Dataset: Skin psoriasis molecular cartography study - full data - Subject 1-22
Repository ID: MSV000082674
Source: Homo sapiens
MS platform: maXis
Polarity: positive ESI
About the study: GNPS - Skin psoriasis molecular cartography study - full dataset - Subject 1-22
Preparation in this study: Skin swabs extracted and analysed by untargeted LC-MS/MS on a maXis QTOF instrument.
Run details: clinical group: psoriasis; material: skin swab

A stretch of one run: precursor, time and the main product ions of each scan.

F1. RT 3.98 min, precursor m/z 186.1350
79.0229:11 84.9581:8 93.0336:7 99.0641:9 117.0748:8 128.9507:7 135.0805:8 143.0846:9 145.1040:41 146.1037:7 163.1173:100 164.1150:19 181.1280:72 182.1267:17

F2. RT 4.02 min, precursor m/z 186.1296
127.0913:7 145.1035:5 163.0895:11 163.1151:100 165.0442:12 176.0273:4 181.1245:23 182.1260:7 186.1326:92

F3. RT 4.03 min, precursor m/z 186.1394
93.0324:7 107.0525:9 115.0527:7 127.0962:9 145.1020:18 161.9636:7 163.1148:100 163.9421:13 168.0026:11 170.9803:7 180.0129:10 181.1240:38

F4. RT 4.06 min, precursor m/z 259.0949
93.0675:16 177.0186:15 197.1149:16 211.1420:17 259.0923:100

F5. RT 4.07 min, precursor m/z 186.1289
93.0404:5 95.0823:5 107.0517:5 113.9641:4 116.0552:5 121.0665:4 127.0911:4 141.0578:4 145.1021:11 146.1146:4 163.1154:100 164.1190:18 165.1067:4 166.0272:4 167.1036:4 167.1364:3 171.0748:4 176.9674:4 177.0113:3 181.1250:23 182.1192:4 186.1300:64

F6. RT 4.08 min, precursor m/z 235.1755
86.0957:100 117.0529:13 193.9558:13 206.9758:9 217.9663:14 229.9916:28

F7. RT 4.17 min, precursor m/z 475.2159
105.0704:5 117.0982:8 133.0475:4 196.0441:7 201.0227:10 241.1065:7 264.0743:9 299.1116:10 305.1485:7 314.1289:9 375.0418:12 388.1653:4 406.1159:5 439.0485:4 440.2368:6 447.1753:5 457.1848:5 473.2516:3 475.2133:100

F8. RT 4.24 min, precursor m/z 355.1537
137.0595:100 138.0618:30 145.0646:9 163.0739:30 177.0927:56 177.1215:2 178.0968:16 178.9671:10 179.0709:44 180.0625:5 225.0868:9 353.2015:7 353.3021:2 355.1535:37

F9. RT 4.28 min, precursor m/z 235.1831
86.0962:14 192.9474:2 235.1801:100

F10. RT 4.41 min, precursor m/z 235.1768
86.0960:12 87.0958:4 89.0617:2 136.0068:2 139.0781:2 177.0867:2 190.0965:1 217.1433:4 235.1801:100

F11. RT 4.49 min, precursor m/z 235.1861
86.0959:100 87.0994:27 125.0307:27 165.0816:23 173.0827:19 178.9928:10 204.0145:6 230.0002:21

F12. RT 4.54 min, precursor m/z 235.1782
86.0962:13 87.0973:3 99.0868:3 177.1325:2 193.1160:1 199.0960:2 210.9508:1 217.1036:2 231.9873:1 233.0312:1 235.1813:100

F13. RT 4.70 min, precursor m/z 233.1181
86.0964:100 105.0655:64 121.0686:57 191.1541:53 205.1682:37

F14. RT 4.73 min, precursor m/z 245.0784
120.9297:4 245.0798:100

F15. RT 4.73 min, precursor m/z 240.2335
110.0967:7 181.0809:9 240.2346:100

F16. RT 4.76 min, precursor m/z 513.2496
89.0580:7 99.0418:2 115.0732:5 124.0794:8 165.0234:3 178.1105:5 209.0797:5 219.1224:3 225.0620:3 228.0596:5 243.1168:1 251.0775:8 261.1097:4 277.0975:6 327.1974:5 368.4205:1 370.0840:3 371.2284:3 416.2549:3 461.3047:4 472.1299:5 493.2765:1 504.3015:4 511.0328:4 513.2455:100

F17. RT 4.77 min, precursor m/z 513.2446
127.0616:3 133.0849:20 134.0908:4 146.1003:5 164.1033:4 178.1208:4 183.0961:5 213.0943:3 222.1494:4 223.1456:4 248.9335:3 251.0746:2 276.0030:3 283.1816:4 303.1876:3 309.0763:3 344.2617:3 351.1396:2 365.2047:2 395.1992:4 435.0599:3 445.1620:3 445.2159:2 457.2730:3 493.9733:3 494.2883:2 497.2133:4 513.2462:100

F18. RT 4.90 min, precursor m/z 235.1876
86.0970:100 87.0958:30 115.1076:15 159.0144:28 172.9817:34 192.9453:26 213.9965:29 233.1631:22

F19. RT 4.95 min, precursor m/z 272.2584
113.0615:16 164.9171:9 169.0089:10 177.1607:7 180.0160:11 183.1727:10 221.0176:9 230.1403:11 245.0764:9 254.2487:100 254.9557:4 255.2466:43 256.8192:8

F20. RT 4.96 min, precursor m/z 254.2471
105.0710:12 151.0731:11 157.0595:13 224.2387:8 236.2394:11 237.2036:9 248.0018:18 254.2504:100

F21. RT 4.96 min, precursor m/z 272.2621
136.9926:10 168.0391:11 212.2028:6 224.2400:11 225.2360:13 236.2323:16 237.1901:7 237.2134:5 254.2490:100 255.2440:6 272.2587:57

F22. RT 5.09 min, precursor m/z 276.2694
91.0538:14 147.1182:6 184.2143:8 184.9261:3 186.9237:3 193.9493:7 213.0811:10 239.2576:7 253.0041:7 253.9810:5 276.2709:100

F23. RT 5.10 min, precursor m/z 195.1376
78.0437:13 86.0992:10 156.0502:11 195.1341:100

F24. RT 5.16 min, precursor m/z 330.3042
86.0589:10 228.2308:18 262.2571:12 265.0826:8 266.3002:9 267.1267:8 277.2508:13 283.9824:6 292.2587:27 294.2803:100 295.1369:4 295.2743:11 295.2884:11 296.0090:6 296.2728:11 305.0183:9 312.2907:36 315.1442:12 321.1958:15

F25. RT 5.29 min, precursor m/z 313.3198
103.1208:21 191.0641:12 229.0250:11 253.1431:18 257.0748:17 266.1203:18 268.2632:100 269.2653:98 269.9048:7 271.1281:18 294.1985:16 297.2314:10 309.9427:10 311.2401:13

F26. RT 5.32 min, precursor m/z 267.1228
92.0523:58 95.0426:41 119.0487:100

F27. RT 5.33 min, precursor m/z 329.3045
268.2641:100 269.2677:14

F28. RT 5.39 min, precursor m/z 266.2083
185.0330:8 266.2094:100

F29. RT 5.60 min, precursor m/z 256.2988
183.1642:2 256.3006:100

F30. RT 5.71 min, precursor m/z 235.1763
86.0955:17 192.9505:2 210.9574:1 235.1803:100

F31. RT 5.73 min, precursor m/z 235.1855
86.0958:100 87.6755:7 222.2364:7

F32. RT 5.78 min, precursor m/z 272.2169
90.0538:100 91.0584:6 95.0836:6 176.9717:5 240.2283:6

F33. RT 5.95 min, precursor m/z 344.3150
88.0721:13 206.0415:13 258.1265:8 283.2607:26 287.1496:9 312.9390:5 344.3198:100

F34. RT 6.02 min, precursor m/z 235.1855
86.0949:100 208.0320:8 217.0979:14

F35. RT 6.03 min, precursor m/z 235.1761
86.0945:12 87.0956:2 192.9447:1 235.1793:100

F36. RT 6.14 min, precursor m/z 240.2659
239.1227:11 240.2663:100

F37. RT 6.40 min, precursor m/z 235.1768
86.0941:31 154.9682:5 192.0716:4 223.9930:2 235.1779:100

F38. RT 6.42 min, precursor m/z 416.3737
88.0455:5 132.0991:13 139.0759:4 218.0508:5 257.1600:4 311.2990:33 312.2997:8 355.1915:4 360.0749:6 371.2388:3 381.3211:5 395.1730:5 398.3656:3 416.3775:100

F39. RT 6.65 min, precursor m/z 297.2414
165.1632:2 179.0126:3 233.0714:3 238.2247:3 251.1693:2 260.0291:1 261.2580:3 263.2485:2 297.2391:100

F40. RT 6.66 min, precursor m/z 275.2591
89.0640:24 107.0680:100 108.0676:16 127.1459:5 233.1126:5 275.2613:52

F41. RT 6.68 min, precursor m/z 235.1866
86.0950:100 101.0637:14 107.0810:14 219.1293:12

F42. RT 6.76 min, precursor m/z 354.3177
95.0167:10 99.0608:13 113.0240:14 130.0744:12 133.1050:19 147.0976:15 195.1814:12 211.2432:11 245.2259:20 245.8682:4 248.0698:4 263.2306:7 267.0361:10 281.1544:9 283.1723:11 313.3045:23 315.2973:8 331.3029:100 332.3076:36 334.1620:4 349.3192:7 352.2556:9 354.3188:98

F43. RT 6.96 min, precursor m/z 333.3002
89.0586:34 133.0833:37 134.0873:19 151.0965:83 202.0812:15 318.1908:3 333.3034:100

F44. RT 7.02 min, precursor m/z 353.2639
101.0441:15 113.0791:12 123.0776:15 147.0845:12 174.1300:10 175.0725:4 181.0477:6 186.0049:8 215.0973:8 263.2344:8 313.2815:18 331.3052:100 332.3054:15 333.3158:10 334.2965:12 349.3011:18 351.3119:8

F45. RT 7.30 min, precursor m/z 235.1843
86.0950:13 191.1063:4 235.1804:100

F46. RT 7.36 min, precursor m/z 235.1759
86.0962:20 235.1795:100

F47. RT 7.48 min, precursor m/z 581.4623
87.0425:10 89.0596:46 115.0770:14 117.0872:23 131.0757:10 133.0872:50 134.0903:11 175.1378:9 177.1122:63 211.0502:23 211.2475:8 233.1758:19 249.1759:9 283.2621:100 284.1777:9 285.1875:11 309.1511:14 327.1932:16 343.3187:28 344.3373:9 353.2202:9 371.2307:48 405.3651:9 415.2487:8 437.2557:8 458.2550:8 532.5187:12 581.4557:92

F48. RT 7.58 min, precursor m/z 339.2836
235.1293:9 239.1284:5 266.2554:7 279.0914:4 287.2666:8 339.2829:100

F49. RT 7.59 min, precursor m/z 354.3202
99.1158:12 107.0518:9 147.0833:9 251.2696:7 293.1460:6 313.2841:21 314.3034:5 331.3028:98 332.3054:29 354.3202:100

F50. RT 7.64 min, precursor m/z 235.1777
86.0955:18 87.0999:4 235.1815:100

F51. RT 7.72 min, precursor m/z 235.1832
86.0969:20 101.0237:3 235.1804:100
